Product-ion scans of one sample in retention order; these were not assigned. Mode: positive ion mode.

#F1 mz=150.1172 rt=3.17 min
mz | Relative
135.099 | 100
134.091 | 15
120.071 | 8
148.108 | 6

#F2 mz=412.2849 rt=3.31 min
mz | Relative
371.162 | 100
372.167 | 28
165.089 | 12
388.125 | 11
387.128 | 8
373.162 | 8
301.965 | 7
376.058 | 7
355.032 | 7
338.018 | 6
297.147 | 5
369.111 | 4
409.243 | 4

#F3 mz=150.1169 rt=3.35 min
mz | Relative
135.100 | 100
134.092 | 16
136.103 | 12

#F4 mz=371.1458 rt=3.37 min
mz | Relative
142.155 | 100
202.177 | 15
143.156 | 10

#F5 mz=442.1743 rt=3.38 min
mz | Relative
340.321 | 100
283.263 | 56
440.407 | 53
341.325 | 16
284.264 | 14
300.290 | 13

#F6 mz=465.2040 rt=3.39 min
mz | Relative
463.275 | 100
383.138 | 33
437.191 | 28
419.168 | 28
403.195 | 22
420.190 | 21
460.190 | 17
410.875 | 16
301.164 | 15
365.135 | 14
407.239 | 13

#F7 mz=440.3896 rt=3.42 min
mz | Relative
340.321 | 100
283.261 | 30
300.288 | 23
341.318 | 20
284.261 | 12
301.290 | 7
243.124 | 5
384.339 | 5
378.856 | 4
366.325 | 4

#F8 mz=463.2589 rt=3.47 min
mz | Relative
460.276 | 100
461.285 | 90
365.147 | 73
347.139 | 67
406.258 | 60
419.192 | 60
395.323 | 54
459.323 | 51
384.281 | 48
437.185 | 47
263.877 | 45
449.336 | 45
254.934 | 44
451.193 | 42
385.153 | 34
368.889 | 33
395.914 | 33
272.146 | 31
461.136 | 31
375.201 | 30
379.146 | 29

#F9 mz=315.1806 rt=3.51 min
mz | Relative
277.144 | 100
220.178 | 88
219.175 | 78
312.151 | 68
307.154 | 66
278.915 | 55
252.082 | 52
295.157 | 52
262.069 | 45
272.054 | 36
193.104 | 34

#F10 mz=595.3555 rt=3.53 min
mz | Relative
469.242 | 100
509.281 | 100
301.160 | 78
508.961 | 69
497.165 | 66
249.165 | 60
419.167 | 60
375.203 | 55
331.179 | 54
437.189 | 45
401.163 | 43
294.945 | 42

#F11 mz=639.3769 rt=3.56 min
mz | Relative
371.160 | 100
375.248 | 41
331.232 | 40
623.095 | 38
587.883 | 34
579.766 | 33
389.205 | 21
609.131 | 21
636.443 | 20

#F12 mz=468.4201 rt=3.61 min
mz | Relative
368.349 | 100
311.291 | 49
369.353 | 19
328.319 | 14
312.296 | 10

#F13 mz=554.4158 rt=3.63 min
mz | Relative
340.318 | 100
551.346 | 18
283.256 | 18
366.335 | 6
552.349 | 6
529.356 | 6
341.319 | 5
342.325 | 4

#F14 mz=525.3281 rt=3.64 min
mz | Relative
522.344 | 100
521.334 | 84
523.618 | 26
452.964 | 24
366.105 | 21
181.124 | 16

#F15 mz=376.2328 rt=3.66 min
mz | Relative
316.220 | 100
264.126 | 70
155.105 | 24
204.102 | 19
291.063 | 17
317.225 | 16
164.112 | 12
374.256 | 10

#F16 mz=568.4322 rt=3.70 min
mz | Relative
368.353 | 100
311.292 | 49
369.357 | 27
312.297 | 12
123.110 | 8
394.365 | 7
370.356 | 6

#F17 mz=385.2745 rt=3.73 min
mz | Relative
276.126 | 100
194.113 | 73
328.221 | 32
158.046 | 28
143.085 | 25
212.132 | 21
176.099 | 21
149.049 | 19
218.070 | 18
306.891 | 18
148.110 | 14

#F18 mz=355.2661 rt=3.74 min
mz | Relative
241.034 | 100
205.014 | 62
223.024 | 36
143.042 | 35
215.892 | 28
183.103 | 20
313.239 | 18

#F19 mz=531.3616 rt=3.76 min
mz | Relative
461.215 | 100
348.269 | 98
479.231 | 98
226.175 | 96
294.971 | 91
333.848 | 89
184.127 | 87
487.336 | 84
528.308 | 67

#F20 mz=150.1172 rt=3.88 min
mz | Relative
135.100 | 100
134.094 | 22
136.106 | 9
121.081 | 7
120.080 | 5

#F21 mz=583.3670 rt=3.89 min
mz | Relative
394.376 | 100
406.816 | 91
330.886 | 85
580.323 | 85
368.351 | 83
520.313 | 75
153.069 | 72
395.212 | 72
581.669 | 68
369.264 | 53

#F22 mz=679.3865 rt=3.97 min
mz | Relative
677.413 | 100
150.125 | 49
401.219 | 16
625.455 | 14
435.202 | 12
219.178 | 11
353.170 | 11
676.900 | 10
676.438 | 10
402.240 | 9

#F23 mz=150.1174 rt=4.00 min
mz | Relative
135.099 | 100
136.099 | 9
134.090 | 8

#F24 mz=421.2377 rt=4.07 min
mz | Relative
309.131 | 100
153.050 | 80
361.235 | 75
171.062 | 66
249.103 | 20
227.129 | 13
172.063 | 12
362.236 | 12
310.132 | 10
154.056 | 9
305.170 | 8
348.865 | 6
311.139 | 5
365.193 | 5
363.242 | 4

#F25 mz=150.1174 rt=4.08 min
mz | Relative
135.099 | 100
134.089 | 13
136.103 | 13

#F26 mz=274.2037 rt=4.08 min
mz | Relative
258.187 | 100
259.192 | 67
244.172 | 25
260.199 | 21
178.905 | 9
243.150 | 8

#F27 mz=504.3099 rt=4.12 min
mz | Relative
444.310 | 100
502.319 | 80
501.384 | 36
332.186 | 35
390.187 | 30
392.207 | 28
445.313 | 28
254.143 | 22
236.135 | 20
442.300 | 20
239.094 | 18
190.123 | 15
333.184 | 14
320.257 | 14
393.201 | 12
234.115 | 11
247.091 | 11
389.256 | 11
394.218 | 11
197.080 | 10
372.172 | 9
443.318 | 8

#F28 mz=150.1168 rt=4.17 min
mz | Relative
135.098 | 100
136.102 | 23
134.090 | 19
120.076 | 7

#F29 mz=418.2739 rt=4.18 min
mz | Relative
416.275 | 100
306.170 | 72
304.153 | 32
415.334 | 23
375.260 | 21
171.058 | 19

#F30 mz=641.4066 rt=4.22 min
mz | Relative
606.399 | 100
639.410 | 82
370.871 | 75
571.324 | 75
585.346 | 69
638.386 | 53

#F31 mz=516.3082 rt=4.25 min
mz | Relative
456.303 | 100
404.201 | 62
344.180 | 49
248.126 | 49
266.139 | 34
457.306 | 17
345.185 | 15
202.119 | 15
249.128 | 14
405.212 | 12
267.139 | 12
400.240 | 11
230.117 | 10
175.109 | 7
220.132 | 7
513.264 | 6
288.127 | 6
317.169 | 6
322.200 | 6
460.253 | 5
150.125 | 4
458.315 | 4
304.044 | 4

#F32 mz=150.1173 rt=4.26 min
mz | Relative
135.098 | 100
134.091 | 25
136.101 | 13
120.071 | 5
137.109 | 4

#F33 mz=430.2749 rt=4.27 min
mz | Relative
318.168 | 100
427.336 | 34
319.170 | 33
428.336 | 7
290.173 | 7
375.237 | 6
320.179 | 5
321.204 | 4

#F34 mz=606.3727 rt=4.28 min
mz | Relative
603.370 | 100
604.390 | 51
543.356 | 31
602.368 | 26
293.155 | 24
310.172 | 12
292.156 | 12
325.204 | 12
542.341 | 12
497.265 | 11
522.395 | 11
548.891 | 10
318.343 | 9
483.317 | 9
547.259 | 9
524.238 | 7
430.215 | 6
294.155 | 6
544.358 | 6

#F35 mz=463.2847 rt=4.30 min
mz | Relative
351.180 | 100
461.332 | 86
352.189 | 69
295.190 | 67
423.260 | 67
331.204 | 60
313.203 | 49
404.214 | 45

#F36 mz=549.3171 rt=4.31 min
mz | Relative
489.316 | 100
546.374 | 96
437.210 | 72
377.187 | 71
378.217 | 60
490.326 | 57
331.217 | 46
276.155 | 42
547.378 | 42
438.216 | 36
434.242 | 32
313.207 | 27
416.233 | 25
419.209 | 25
161.059 | 21
295.198 | 20
325.085 | 19
314.195 | 18
349.229 | 18
379.226 | 18
511.308 | 17
497.212 | 17
332.215 | 16
441.151 | 16
385.113 | 15
225.072 | 15
235.110 | 14
265.067 | 13

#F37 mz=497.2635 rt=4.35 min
mz | Relative
441.218 | 100
442.223 | 22
495.353 | 8

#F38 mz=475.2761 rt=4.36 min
mz | Relative
363.175 | 100
307.111 | 95
251.049 | 74
362.188 | 38
364.177 | 28
306.125 | 23
252.050 | 20
308.115 | 14
418.252 | 6
472.369 | 6
419.235 | 5

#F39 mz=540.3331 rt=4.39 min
mz | Relative
497.279 | 100
498.283 | 26
496.296 | 18
441.213 | 10
499.287 | 8
442.217 | 4

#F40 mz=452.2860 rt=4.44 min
mz | Relative
449.296 | 100
450.295 | 62
413.294 | 56
429.281 | 53
409.233 | 51
411.251 | 38
428.255 | 36

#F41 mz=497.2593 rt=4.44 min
mz | Relative
441.212 | 100
495.337 | 25
442.213 | 23
156.135 | 16
452.815 | 13
464.556 | 13
494.332 | 13
352.110 | 8

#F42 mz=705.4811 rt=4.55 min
mz | Relative
703.425 | 100
503.323 | 85
643.430 | 72
703.893 | 72
702.495 | 62
575.342 | 57

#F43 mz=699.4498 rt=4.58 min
mz | Relative
632.517 | 100
279.158 | 91
635.385 | 65

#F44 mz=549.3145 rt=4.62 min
mz | Relative
489.314 | 100
377.187 | 48
225.074 | 44
437.209 | 30
490.321 | 29
179.066 | 18
433.253 | 16
207.063 | 13
281.137 | 9
321.126 | 9
161.056 | 8
189.054 | 8
197.079 | 8
378.198 | 7
438.215 | 7
491.313 | 6
547.365 | 6
376.175 | 6
226.077 | 4
435.242 | 4

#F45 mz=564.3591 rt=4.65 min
mz | Relative
525.306 | 100
504.362 | 84
392.234 | 46
482.379 | 46
370.256 | 35
505.376 | 30
526.311 | 29
275.118 | 22
258.130 | 20
452.259 | 13
539.003 | 13
481.282 | 12
483.385 | 12
371.269 | 10
393.251 | 9
218.117 | 9
158.957 | 9
226.951 | 9
322.187 | 8
561.425 | 8
259.138 | 8
277.174 | 8
350.210 | 8
344.851 | 7
562.374 | 6
240.128 | 6
523.383 | 6
262.094 | 5

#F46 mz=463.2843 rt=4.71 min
mz | Relative
351.176 | 100
353.191 | 28
407.237 | 27
141.048 | 24
352.186 | 13
460.323 | 12
421.254 | 12
419.303 | 11
277.095 | 11
425.288 | 10
423.252 | 8
461.347 | 7
157.041 | 5
405.292 | 5

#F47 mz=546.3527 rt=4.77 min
mz | Relative
293.172 | 100
391.280 | 29
294.178 | 22
434.240 | 21
435.253 | 15
295.176 | 13
543.424 | 11
279.153 | 11
432.229 | 10
544.388 | 9
506.290 | 8
417.282 | 8
376.185 | 8
489.316 | 8
505.283 | 7
505.397 | 7
490.314 | 7
503.312 | 7
199.093 | 6
352.186 | 6
415.351 | 5
504.337 | 5
222.112 | 5

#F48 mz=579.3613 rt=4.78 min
mz | Relative
537.307 | 100
538.307 | 31
539.315 | 13
577.374 | 6
465.252 | 5

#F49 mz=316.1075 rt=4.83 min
mz | Relative
260.059 | 100
300.227 | 39
301.238 | 32
262.056 | 20
154.012 | 16
286.216 | 15
261.065 | 10
197.076 | 9
302.244 | 9
198.088 | 6

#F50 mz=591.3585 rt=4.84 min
mz | Relative
479.261 | 100
480.265 | 34
461.258 | 18
405.194 | 12
349.127 | 12
481.257 | 11
589.368 | 11
367.128 | 9
588.416 | 8
531.851 | 8
535.317 | 8
492.303 | 7
462.252 | 6
553.436 | 5

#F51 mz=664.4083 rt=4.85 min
mz | Relative
662.419 | 100
602.400 | 23
603.398 | 15
150.121 | 15
477.309 | 13
450.291 | 11
459.201 | 11
317.161 | 10
497.295 | 9
604.427 | 8
468.275 | 8
495.268 | 7
361.863 | 7
661.922 | 6
659.382 | 6
661.439 | 6

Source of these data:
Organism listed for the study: Multiple
Acquired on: micrOTOF-Q II
Study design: Soil bacterial isolates were grown in media with high or low phosphate, with or without Arabidopsis root exudate, to see how phosphate and exudate change their metabolites. Each isolate from box one of the library was extracted with ethyl acetate.
Preparation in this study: Ethyl acetate extracts of isolate cultures; LC-MS on micrOTOF-Q II.
Sample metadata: treatment: root exudate added; extract: ethyl acetate; strain: isolate 261
Repository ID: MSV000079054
